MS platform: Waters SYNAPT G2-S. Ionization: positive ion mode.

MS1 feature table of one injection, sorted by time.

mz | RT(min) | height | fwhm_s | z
165.113 | 8.12 | 1.9e2 | 60 | -
375.211 | 8.18 | 6.4e2 | 14 | -
144.983 | 8.18 | 3.3e2 | 43 | -
114.980 | 8.18 | 2.0e2 | 96 | -
256.263 | 8.18 | 1.6e2 | 31 | -
140.984 | 8.18 | 1.1e2 | 47 | -
215.889 | 8.22 | 1.4e2 | 27 | -
137.070 | 8.22 | 1.0e2 | 27 | -
100.510 | 8.30 | 6.0e2 | 80 | -
126.960 | 8.30 | 4.3e2 | 50 | -
174.090 | 8.30 | 3.3e2 | 50 | -
273.093 | 8.30 | 2.3e2 | 47 | -
239.088 | 8.30 | 2.0e2 | 47 | -
156.041 | 8.30 | 1.8e2 | 67 | -
135.970 | 8.30 | 1.7e2 | 42 | -
194.117 | 8.36 | 4.1e2 | 22 | -
140.990 | 8.36 | 3.2e2 | 40 | -
132.056 | 8.36 | 2.5e2 | 93 | -
365.226 | 8.36 | 2.0e2 | 15 | -
185.116 | 8.36 | 1.3e2 | 40 | -
148.088 | 8.36 | 1.3e2 | 31 | -
291.157 | 8.44 | 2.9e2 | 31 | -
110.071 | 8.44 | 2.7e2 | 155 | -
167.985 | 8.44 | 1.6e2 | 20 | -
145.954 | 8.44 | 1.5e2 | 78 | -
116.962 | 8.44 | 1.4e2 | 20 | -
124.965 | 8.49 | 9.7e2 | 127 | -
130.086 | 8.49 | 1.7e2 | 50 | -
265.251 | 8.49 | 1.3e2 | 39 | -
385.177 | 8.55 | 5.3e2 | 39 | -
282.280 | 8.55 | 5.2e2 | 33 | -
335.217 | 8.55 | 4.2e2 | 24 | -
125.071 | 8.55 | 2.6e2 | 52 | -
247.116 | 8.55 | 2.3e2 | 47 | -
152.070 | 8.55 | 1.5e2 | 88 | -
167.056 | 8.55 | 1.4e2 | 52 | -
395.238 | 8.63 | 4.8e2 | 13 | -
105.034 | 8.63 | 2.9e2 | 95 | -
125.107 | 8.63 | 2.2e2 | 94 | -
213.148 | 8.63 | 1.7e2 | 44 | -
